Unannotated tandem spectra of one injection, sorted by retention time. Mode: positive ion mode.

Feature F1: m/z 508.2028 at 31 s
peakList = [(120.0816, 932), (121.0848, 95), (149.0601, 61), (166.0868, 999), (167.0903, 110)]

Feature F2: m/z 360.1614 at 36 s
peakList = [(85.0306, 92), (97.0313, 55), (123.0467, 110), (127.0397, 392), (135.0450, 154), (137.0609, 127), (145.0500, 160), (146.0603, 97), (151.0630, 67), (152.0715, 372), (158.9965, 47), (162.0551, 113), (163.0628, 56), (164.0710, 351), (165.0749, 46), (166.0873, 51), (176.0714, 277), (191.0379, 57), (194.0805, 55), (201.0075, 55), (218.0838, 54), (219.0174, 62), (261.0289, 64), (278.1054, 58), (296.1136, 999), (297.1146, 116), (314.1238, 44)]

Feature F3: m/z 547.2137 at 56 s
peakList = [(146.0606, 123), (188.0715, 999), (189.0746, 143), (205.0980, 275), (206.1011, 41)]

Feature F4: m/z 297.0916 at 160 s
peakList = [(121.0110, 44), (146.0612, 46), (149.0058, 111), (150.0119, 67), (162.0368, 156), (163.0266, 47), (178.0324, 106), (179.0391, 75), (188.0157, 42), (190.0327, 470), (206.0277, 731), (207.0355, 999), (208.0391, 130), (209.0317, 51), (210.9931, 140), (222.0191, 47), (234.0224, 240), (236.0739, 123)]

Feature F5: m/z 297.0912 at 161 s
peakList = [(146.0604, 81), (149.0077, 75), (162.0390, 124), (178.0328, 132), (179.0392, 66), (188.0181, 53), (190.0321, 363), (191.0346, 40), (206.0275, 597), (207.0356, 999), (208.0414, 170), (210.9970, 96), (234.0236, 236), (236.0722, 79)]

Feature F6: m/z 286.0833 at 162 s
peakList = [(131.0495, 58), (174.0576, 49), (185.0731, 54), (186.0574, 100), (188.0723, 53), (203.0819, 999), (204.0854, 114), (215.0811, 62), (231.0772, 222), (258.0867, 328), (286.0818, 138)]

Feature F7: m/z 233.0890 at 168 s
peakList = [(79.0560, 99), (91.0562, 353), (98.9772, 132), (107.0490, 157), (119.0506, 277), (120.0584, 999), (121.0113, 109), (128.0281, 318), (131.0515, 437), (132.0589, 124), (134.0259, 198), (136.0521, 597), (137.0042, 110), (137.0595, 143), (141.0340, 126), (147.0403, 165), (149.0047, 182), (150.0147, 149), (150.0419, 518), (151.0209, 177), (152.0294, 115), (155.0376, 138), (156.0203, 113), (161.0608, 333), (163.0212, 530), (164.0320, 536), (165.0017, 185), (165.0342, 257), (167.0718, 130), (178.0085, 131), (179.0179, 138), (180.0261, 238), (192.9957, 163), (193.0304, 194), (209.0276, 408), (210.0345, 170)]

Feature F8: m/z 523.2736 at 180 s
peakList = [(151.0389, 49), (157.0100, 49), (197.0818, 52), (270.0951, 306), (271.0981, 51), (273.1318, 999), (274.1347, 182)]

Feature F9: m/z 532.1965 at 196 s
peakList = [(164.0821, 47), (180.0787, 65), (181.0864, 677), (195.1025, 999), (196.1062, 130), (207.1012, 62), (225.1125, 705), (226.1156, 145)]

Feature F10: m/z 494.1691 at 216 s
peakList = [(85.0311, 71), (97.0303, 43), (105.0712, 98), (115.0532, 90), (130.0504, 50), (133.0651, 228), (145.0565, 61), (161.0601, 999), (162.0641, 134), (184.0469, 62), (193.0873, 393), (194.0905, 57), (215.0644, 151), (287.0572, 459), (288.0576, 109), (491.2109, 379), (492.2159, 84)]

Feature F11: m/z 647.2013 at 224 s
peakList = [(142.0530, 45), (148.0413, 72), (162.0230, 46), (167.0730, 61), (179.0490, 61), (191.0708, 382), (192.0746, 54), (193.0876, 92), (233.0574, 52), (245.0572, 47), (276.0682, 117), (277.0734, 71), (278.0752, 49), (308.0935, 407), (309.0970, 136), (320.0971, 73), (322.1066, 100), (340.1188, 999), (341.1209, 260), (342.1248, 41), (572.1631, 68)]

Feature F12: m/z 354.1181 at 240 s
peakList = [(147.0437, 52), (162.0674, 113), (163.0398, 70), (175.0399, 45), (178.0622, 84), (190.0633, 380), (191.0364, 45), (191.0665, 57), (193.0859, 275), (206.0589, 124), (221.0820, 999), (222.0819, 66)]

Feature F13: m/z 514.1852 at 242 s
peakList = [(161.0601, 45), (175.0759, 57), (176.0840, 724), (177.0525, 45), (177.0886, 171), (192.0794, 98), (207.1025, 999), (208.1071, 147)]

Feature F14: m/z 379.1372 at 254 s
peakList = [(110.9774, 25), (137.0635, 63), (161.0594, 27), (185.0426, 69), (201.0512, 69), (207.0938, 25), (216.0753, 535), (217.0846, 314), (218.0841, 34), (237.0306, 25), (265.0392, 25), (338.0943, 25), (347.1858, 25), (348.1160, 42), (379.1364, 999)]

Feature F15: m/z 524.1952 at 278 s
peakList = [(118.0416, 48), (131.0514, 43), (133.0647, 105), (137.0605, 42), (149.0602, 144), (150.0669, 91), (151.0748, 54), (165.0912, 166), (166.0960, 40), (167.0710, 55), (177.0560, 169), (181.0872, 75), (191.0739, 52), (193.0866, 999), (194.0898, 130), (209.0814, 239), (223.0406, 62)]

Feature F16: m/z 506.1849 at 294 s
peakList = [(133.0657, 91), (150.0685, 50), (161.0602, 44), (165.0915, 100), (167.0709, 185), (191.0701, 247), (192.0773, 70), (193.0867, 999), (194.0909, 105), (312.0909, 117), (316.1322, 49), (353.1389, 378), (354.1406, 126), (385.1640, 140)]

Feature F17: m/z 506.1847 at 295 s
peakList = [(105.0715, 57), (118.0416, 55), (133.0666, 108), (135.0815, 46), (150.0674, 52), (151.0794, 60), (158.0262, 44), (161.0624, 54), (165.0925, 237), (167.0720, 259), (191.0707, 300), (193.0870, 999), (194.0890, 143), (312.0891, 122), (353.1395, 380), (354.1431, 142), (385.1639, 77), (386.1697, 44)]

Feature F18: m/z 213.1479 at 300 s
peakList = [(98.9775, 55), (106.0445, 68), (123.0432, 320), (124.0520, 82), (151.0409, 74), (152.0493, 57), (167.0708, 999), (168.0718, 137)]

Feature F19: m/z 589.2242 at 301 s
peakList = [(189.0510, 56), (215.0659, 54), (216.0794, 110), (217.0823, 64), (301.1322, 47), (319.1422, 47), (365.1213, 102), (379.1418, 138), (395.1334, 59), (427.1745, 106), (499.2208, 74), (558.0193, 62), (589.2248, 999)]

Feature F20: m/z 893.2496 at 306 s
peakList = [(177.0572, 169), (199.0335, 32), (731.1935, 599), (732.1970, 261), (733.2006, 84), (893.2476, 999)]

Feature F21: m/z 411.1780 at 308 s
peakList = [(208.0582, 57), (216.0723, 48), (217.0838, 999), (218.0876, 110), (223.0819, 83), (225.0753, 67), (232.0863, 193), (311.1237, 46)]

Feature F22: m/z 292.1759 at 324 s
peakList = [(93.0704, 70), (95.0871, 406), (110.9791, 52), (113.0979, 999), (114.0998, 51), (215.1314, 126)]

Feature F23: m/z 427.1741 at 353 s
peakList = [(176.0443, 50), (201.0537, 88), (216.0758, 999), (217.0803, 183), (219.0656, 67), (365.1282, 55), (427.1722, 515)]

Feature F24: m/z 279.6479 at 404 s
peakList = [(86.0985, 232), (98.9848, 84), (104.1079, 252), (110.9768, 117), (112.9924, 260), (118.9222, 170), (125.0006, 780), (128.9853, 51), (131.0041, 112), (136.9309, 320), (139.0311, 45), (154.9412, 178), (162.9465, 391), (163.0166, 49), (166.0639, 234), (172.9534, 65), (178.9429, 51), (180.9595, 236), (181.0277, 179), (184.0740, 999), (185.0763, 42), (192.9577, 57), (198.9686, 183), (221.0878, 47), (228.9799, 47), (239.0983, 42), (240.0999, 275)]

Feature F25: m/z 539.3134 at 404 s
peakList = [(86.0973, 87), (104.1087, 103), (125.0002, 48), (146.9826, 999), (184.0735, 56), (203.0472, 40), (212.0537, 64), (240.1010, 189), (319.1960, 42), (337.2078, 79), (337.2743, 828), (338.2792, 139), (359.2559, 79), (371.1801, 47), (473.1964, 67), (483.2494, 607), (484.2508, 98), (539.3132, 77)]

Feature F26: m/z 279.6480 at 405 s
peakList = [(71.0745, 76), (86.0988, 137), (104.1080, 208), (110.9764, 227), (112.9923, 175), (118.9203, 146), (124.9997, 695), (126.0038, 82), (131.0006, 191), (136.9329, 519), (139.0316, 106), (143.0009, 65), (147.0428, 67), (154.9428, 199), (162.9492, 269), (166.0652, 124), (178.9418, 64), (180.9573, 89), (181.0255, 330), (184.0748, 999), (185.0771, 74), (192.9605, 66), (198.9679, 192), (216.9770, 74), (240.0988, 342)]

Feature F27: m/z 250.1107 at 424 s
peakList = [(79.0549, 43), (91.0572, 41), (105.0719, 41), (118.9206, 402), (136.9323, 999), (154.9422, 550), (164.9631, 200), (172.9533, 161), (182.9735, 193), (193.1229, 71), (200.9830, 189), (210.9678, 56), (218.9954, 69)]

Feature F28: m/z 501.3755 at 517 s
peakList = [(203.0518, 121), (365.1083, 52), (501.3741, 999)]

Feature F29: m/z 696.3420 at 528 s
peakList = [(365.1027, 50), (393.0868, 66), (525.1803, 47), (581.2419, 343), (582.2541, 99), (597.4851, 175), (598.4982, 50), (637.3069, 231), (638.3071, 96), (659.2870, 999), (660.2908, 249)]

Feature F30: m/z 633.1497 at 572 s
peakList = [(223.0594, 31), (224.0652, 30), (225.0514, 33), (283.0516, 25), (285.0081, 24), (300.0586, 30), (301.0612, 28), (355.0699, 39), (356.0710, 52), (357.0693, 111), (358.0656, 28), (361.0240, 25), (365.1057, 62), (633.1505, 999)]

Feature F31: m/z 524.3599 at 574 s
peakList = [(203.0512, 44), (365.1099, 85), (522.6041, 33), (524.3590, 999)]

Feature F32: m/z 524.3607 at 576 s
peakList = [(203.0509, 46), (365.1026, 82), (524.3607, 999)]

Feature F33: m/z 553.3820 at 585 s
peakList = [(203.0569, 30), (365.1118, 35), (550.6338, 34), (551.3214, 33), (551.6279, 37), (553.3822, 999)]

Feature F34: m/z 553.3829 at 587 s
peakList = [(203.0498, 13), (550.6306, 25), (551.6231, 13), (553.3817, 999)]

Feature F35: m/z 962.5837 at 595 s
peakList = [(365.1060, 16), (681.3459, 63), (682.3514, 22), (683.3629, 54), (684.3676, 19), (799.5363, 20), (962.5878, 999)]

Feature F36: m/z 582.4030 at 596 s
peakList = [(184.8911, 28), (365.1067, 24), (558.0167, 34), (582.4031, 999)]

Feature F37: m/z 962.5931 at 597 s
peakList = [(365.1046, 276), (681.3470, 101), (962.5886, 999)]

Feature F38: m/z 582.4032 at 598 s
peakList = [(203.0538, 26), (365.1042, 29), (558.0138, 16), (582.4033, 999)]

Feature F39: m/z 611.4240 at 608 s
peakList = [(109.0981, 29), (121.1034, 32), (203.0554, 41), (259.2081, 23), (261.2205, 60), (263.2349, 37), (333.2420, 29), (335.2600, 125), (521.4404, 26), (595.4711, 42), (611.4238, 999)]

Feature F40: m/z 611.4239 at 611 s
peakList = [(123.1186, 6), (149.1307, 7), (203.0531, 14), (261.2211, 8), (335.2597, 15), (365.1072, 16), (611.4238, 999)]

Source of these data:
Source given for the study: food metagenome
Acquired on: maXis
Extract: ethanol-water (19:1)
Food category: food_source_plant
Setting: solid material, frozen
Material: Banana_raw
Method: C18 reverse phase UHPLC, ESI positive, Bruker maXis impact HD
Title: GFOP - Food - Beverage - Data set 1
MassIVE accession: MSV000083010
